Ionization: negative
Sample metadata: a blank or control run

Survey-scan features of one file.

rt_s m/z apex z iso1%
471 155.106 8.3e4 - -
473 257.238 8.8e4 - -
473 171.013 8.6e4 - -
473 184.960 6.6e4 - -
473 210.051 6.1e4 - -
475 269.247 9.9e4 - -
475 189.004 6.9e4 - -
475 140.034 6.2e4 - -
477 136.941 9.0e4 - -
477 210.025 8.0e4 - -
477 199.036 7.7e4 - -
477 201.112 6.6e4 - -
477 205.158 5.5e4 - -
479 368.035 8.8e4 - -
479 138.942 6.7e4 - -
479 220.036 5.3e4 - -
480 162.029 7.5e4 - -
483 248.025 9.3e4 - -
483 112.050 8.1e4 - -
483 76.969 7.2e4 - -
485 253.216 7.3e4 - -
485 221.020 5.7e4 - -
485 275.031 5.5e4 - -
487 112.002 1.6e5 - -
487 216.004 1.4e5 - -
487 160.060 8.4e4 - -
487 130.945 8.1e4 - -
487 163.060 5.7e4 - -
489 149.009 1.0e5 - -
489 177.012 7.7e4 - -
489 303.037 5.8e4 - -
491 238.047 1.6e5 - -
491 122.992 1.1e5 - -
491 178.014 7.5e4 - -
491 171.013 6.6e4 - -
491 302.015 5.6e4 - -
491 216.015 5.5e4 - -
491 232.025 4.7e4 - -
491 395.045 4.5e4 - -
493 111.936 1.0e5 - -
493 255.026 8.5e4 - -
493 273.016 7.3e4 - -
495 229.047 1.1e5 - -
495 409.053 7.9e4 - -
495 184.966 5.1e4 - -
495 262.047 4.6e4 - -
497 390.048 9.2e4 - -
497 238.107 7.3e4 - -
497 274.047 4.9e4 - -
501 172.141 7.6e4 - -
501 242.175 5.9e4 - -
501 208.044 5.2e4 - -
503 159.001 1.1e5 - -
503 156.011 8.2e4 - -
505 208.017 1.4e5 - -
505 136.941 8.9e4 - -
505 173.044 7.6e4 - -
505 92.024 7.5e4 - -
505 311.042 7.0e4 - -
507 125.034 1.2e5 - -
507 178.024 9.4e4 - -
507 121.039 8.4e4 - -
507 95.024 8.1e4 - -
507 173.993 5.8e4 - -
507 248.031 4.8e4 - -
509 388.032 8.0e4 - -
509 330.027 6.8e4 - -
509 297.027 6.8e4 - -
509 210.025 5.7e4 - -
509 210.041 5.3e4 - -
509 142.003 5.2e4 - -
511 152.993 1.6e5 - -
511 368.054 8.0e4 - -
511 162.029 6.7e4 - -
511 112.014 6.7e4 - -
511 155.045 6.6e4 - -
511 290.042 6.3e4 - -
511 234.025 4.9e4 - -
513 225.024 1.0e5 - -
513 124.002 8.1e4 - -
513 79.955 7.6e4 - -
513 149.009 7.5e4 - -
513 141.936 7.2e4 - -
513 183.101 7.2e4 - -
513 375.047 7.0e4 - -
513 256.037 6.9e4 - -
515 136.009 1.0e5 - -
515 181.998 5.5e4 - -
517 124.994 1.2e5 - -
517 189.004 8.4e4 - -
517 128.070 7.2e4 - -
517 282.251 7.0e4 - -
517 260.042 6.9e4 - -
517 126.018 5.8e4 - -
517 74.992 5.0e4 - -
519 126.055 1.2e5 - -
519 147.028 1.0e5 - -
519 154.946 9.4e4 - -
519 155.106 8.2e4 - -
519 257.238 7.2e4 - -
519 168.101 7.1e4 - -
519 316.042 6.5e4 - -
519 144.029 5.9e4 - -
519 184.960 5.4e4 - -
521 186.932 1.2e5 - -
521 170.017 9.0e4 - -
521 393.058 7.9e4 - -
521 131.011 6.5e4 - -
523 162.996 7.9e4 - -
523 280.997 6.5e4 - -
525 162.959 1.5e5 - -
525 185.028 8.2e4 - -
525 194.939 7.4e4 - -
525 212.010 7.0e4 - -
525 99.007 6.5e4 - -
525 93.000 5.3e4 - -
527 189.023 8.0e4 - -
527 255.026 7.5e4 - -
529 139.974 9.0e4 - -
529 301.010 8.2e4 - -
529 112.050 7.0e4 - -
529 111.007 6.3e4 - -
531 135.946 7.2e4 - -
531 237.004 7.2e4 - -
531 278.042 6.8e4 - -
531 221.020 6.7e4 - -
531 235.994 6.1e4 - -
531 235.169 5.5e4 - -
531 145.122 4.7e4 - -
533 253.011 7.9e4 - -
533 200.172 7.7e4 - -
533 181.998 5.4e4 - -
535 119.033 1.3e5 - -
535 130.057 9.0e4 - -
535 175.010 6.8e4 - -
535 76.969 6.6e4 - -
535 228.931 6.5e4 - -
535 184.060 6.4e4 - -
535 142.003 5.7e4 - -
537 271.227 7.0e4 - -
537 237.090 6.0e4 - -
537 351.027 5.8e4 - -
539 173.514 9.0e4 - -
539 103.002 5.0e4 - -
539 277.183 4.8e4 - -
541 205.007 7.5e4 - -
541 316.021 5.1e4 - -
543 333.027 8.7e4 - -
543 302.015 6.1e4 - -
543 116.042 5.6e4 - -
543 199.036 5.5e4 - -
545 253.011 7.6e4 - -
545 166.956 6.1e4 - -
545 338.053 5.5e4 - -
547 114.935 1.2e5 - -
547 211.025 8.6e4 - -
547 352.041 6.5e4 - -
547 210.025 6.3e4 - -
547 166.024 5.1e4 - -
547 210.051 5.0e4 - -
547 108.044 4.4e4 - -
549 196.035 5.3e4 - -
551 357.047 7.3e4 - -
553 201.112 8.1e4 - -
553 177.012 6.3e4 - -
555 228.931 7.6e4 - -
555 368.054 6.4e4 - -
555 264.035 5.5e4 - -
558 127.075 1.1e5 - -
560 128.966 8.6e4 - -
560 129.029 7.2e4 - -
560 133.064 7.2e4 - -
560 112.014 6.8e4 - -
560 177.091 6.0e4 - -
560 351.027 5.5e4 - -
562 82.028 6.8e4 - -
562 290.901 6.8e4 - -
562 163.060 6.8e4 - -
562 173.044 6.6e4 - -
562 327.037 6.3e4 - -
562 71.012 6.0e4 - -
562 398.019 4.1e4 - -
564 184.966 6.9e4 - -
564 180.988 6.4e4 - -
564 261.028 5.7e4 - -
564 393.059 5.6e4 - -
568 368.054 8.0e4 - -
568 92.024 6.8e4 - -
568 172.096 5.9e4 - -
570 77.013 9.0e4 - -
570 237.090 7.1e4 - -
570 133.085 6.8e4 - -
570 163.038 5.0e4 - -
572 290.016 1.1e5 - -
572 140.034 6.8e4 - -
572 278.042 6.6e4 - -
572 297.027 4.9e4 - -
574 149.987 1.6e5 - -
574 208.017 1.1e5 - -
574 195.003 6.4e4 - -
574 265.147 5.2e4 - -
574 282.251 5.2e4 - -
574 193.025 4.3e4 - -
576 85.011 8.0e4 - -
576 170.017 7.9e4 - -
576 208.038 6.5e4 - -
576 116.042 5.8e4 - -
576 142.003 5.7e4 - -
576 300.952 5.3e4 - -
578 194.018 1.6e5 - -
578 136.019 1.6e5 - -
578 192.004 9.2e4 - -
578 125.004 7.4e4 - -
578 79.955 7.2e4 - -
578 390.048 6.8e4 - -
578 174.505 6.7e4 - -
578 357.047 5.7e4 - -
578 241.047 5.2e4 - -
580 144.073 5.5e4 - -
580 139.050 4.9e4 - -
582 224.929 1.0e5 - -
582 205.158 6.6e4 - -
582 154.049 5.4e4 - -
582 111.044 4.4e4 - -
584 295.021 9.4e4 - -
584 119.000 7.7e4 - -
584 243.025 7.0e4 - -
584 120.019 6.3e4 - -
584 232.046 4.7e4 - -
586 220.178 1.1e5 - -
586 253.011 7.8e4 - -
586 155.070 7.3e4 - -
586 260.042 5.5e4 - -
588 210.032 1.2e5 - -
588 255.026 6.9e4 - -
588 157.964 5.6e4 - -
588 338.053 5.5e4 - -
588 275.042 4.8e4 - -
590 273.089 7.8e4 - -
590 112.050 7.7e4 - -
590 125.096 7.3e4 - -
590 265.147 6.5e4 - -
590 216.015 6.0e4 - -
590 173.044 4.7e4 - -
592 211.036 6.4e4 - -
592 286.021 5.7e4 - -
592 118.040 5.2e4 - -
594 124.993 1.5e5 - -
594 377.016 8.6e4 - -
594 302.015 4.9e4 - -
596 208.015 1.4e5 - -
596 100.987 1.2e5 - -
596 180.957 7.9e4 - -
596 356.063 7.9e4 - -
596 159.001 7.8e4 - -
596 116.958 5.2e4 - -
598 133.014 1.2e5 - -
598 237.004 7.5e4 - -
598 192.004 6.7e4 - -
598 140.964 6.4e4 - -
598 221.020 6.3e4 - -
600 106.040 1.0e5 - -
600 166.024 7.3e4 - -
600 271.227 6.1e4 - -
600 120.019 6.0e4 - -
600 99.007 5.2e4 - -
602 368.054 5.6e4 - -
604 269.248 9.8e4 - -
604 257.238 7.0e4 - -
604 264.035 6.8e4 - -
604 198.013 6.7e4 - -
604 197.030 6.7e4 - -
604 368.035 6.6e4 - -
604 136.021 5.8e4 - -
606 136.008 1.5e5 - -
606 122.966 6.1e4 - -
606 266.031 4.8e4 - -
608 239.139 8.7e4 - -
608 205.159 6.1e4 - -
608 185.028 5.7e4 - -
608 135.019 4.3e4 - -
610 136.008 1.5e5 - -
610 127.050 5.8e4 - -
610 92.024 5.8e4 - -
610 235.994 5.7e4 - -
610 181.998 5.4e4 - -
610 187.132 4.8e4 - -
612 124.993 1.4e5 - -
612 330.027 6.0e4 - -
612 290.901 5.0e4 - -
614 278.042 6.2e4 - -
614 199.036 6.0e4 - -
614 211.025 5.6e4 - -
614 378.073 5.5e4 - -
614 268.070 5.5e4 - -
616 237.090 7.0e4 - -
616 327.037 6.7e4 - -
616 128.011 6.4e4 - -
618 151.050 9.9e4 - -
618 107.049 6.6e4 - -
618 225.024 6.4e4 - -
618 180.988 6.3e4 - -
618 116.927 5.6e4 - -
618 254.042 4.8e4 - -
618 195.003 4.8e4 - -
618 118.040 4.5e4 - -
620 116.042 6.7e4 - -
622 277.183 6.2e4 - -
622 280.997 5.4e4 - -
622 182.520 5.3e4 - -
624 239.058 6.7e4 - -
624 295.021 6.5e4 - -
624 333.027 6.2e4 - -
624 173.044 5.2e4 - -
624 208.039 4.9e4 - -
626 79.955 6.7e4 - -
626 201.112 6.6e4 - -
628 194.019 1.6e5 - -
628 305.032 7.2e4 - -
628 172.014 6.1e4 - -
628 251.051 5.3e4 - -
628 228.023 4.9e4 - -
630 351.027 6.2e4 - -
630 297.152 6.1e4 - -
630 238.107 6.0e4 - -
630 115.050 5.5e4 - -
630 130.057 5.0e4 - -
630 242.175 3.9e4 - -
632 124.993 1.3e5 - -
632 170.017 7.3e4 - -
632 388.032 6.7e4 - -
632 145.122 5.1e4 - -
634 273.088 4.8e4 - -
636 158.933 1.0e5 - -
636 82.028 8.3e4 - -
636 216.908 7.3e4 - -
636 136.940 6.2e4 - -
636 237.090 6.1e4 - -
636 177.040 5.7e4 - -
636 140.964 4.8e4 - -
638 243.025 8.5e4 - -
638 160.948 6.1e4 - -
638 357.047 5.8e4 - -
638 85.011 5.8e4 - -
638 185.028 5.3e4 - -
638 305.005 5.3e4 - -
638 256.036 4.9e4 - -
638 390.048 4.6e4 - -
638 378.073 4.4e4 - -
640 111.936 9.2e4 - -
640 87.027 7.2e4 - -
640 177.091 5.4e4 - -
640 261.028 5.2e4 - -
642 130.094 7.4e4 - -
642 153.019 5.6e4 - -
642 144.029 4.0e4 - -
644 194.018 1.3e5 - -
644 110.071 6.0e4 - -
644 147.029 5.7e4 - -
644 221.020 5.0e4 - -
644 220.036 4.8e4 - -
644 114.935 4.7e4 - -
647 162.029 4.8e4 - -
649 113.023 1.1e5 - -
649 163.060 8.1e4 - -
649 201.112 6.2e4 - -
649 168.102 6.0e4 - -
649 321.036 5.5e4 - -
650 115.050 6.7e4 - -
650 237.004 6.1e4 - -
650 157.963 5.6e4 - -
650 231.999 5.0e4 - -
650 197.030 4.8e4 - -
652 177.988 1.6e5 - -
652 208.015 1.2e5 - -
652 242.175 7.9e4 - -
652 243.025 6.6e4 - -
652 126.008 6.1e4 - -
652 181.024 6.0e4 - -
652 188.938 5.4e4 - -
652 227.164 5.2e4 - -
652 167.020 4.3e4 - -
652 136.005 3.5e4 - -
654 129.018 4.1e4 - -
656 239.058 6.1e4 - -
656 126.018 5.8e4 - -
656 71.012 5.0e4 - -
656 173.044 4.1e4 - -
658 253.011 7.1e4 - -
658 250.144 6.6e4 - -
658 271.227 6.4e4 - -
658 160.060 6.3e4 - -
660 356.063 6.6e4 - -
660 92.024 6.3e4 - -
660 205.158 6.0e4 - -
660 163.060 5.5e4 - -
660 390.048 5.2e4 - -
662 136.019 1.6e5 - -
662 194.019 1.4e5 - -
662 388.032 6.8e4 - -
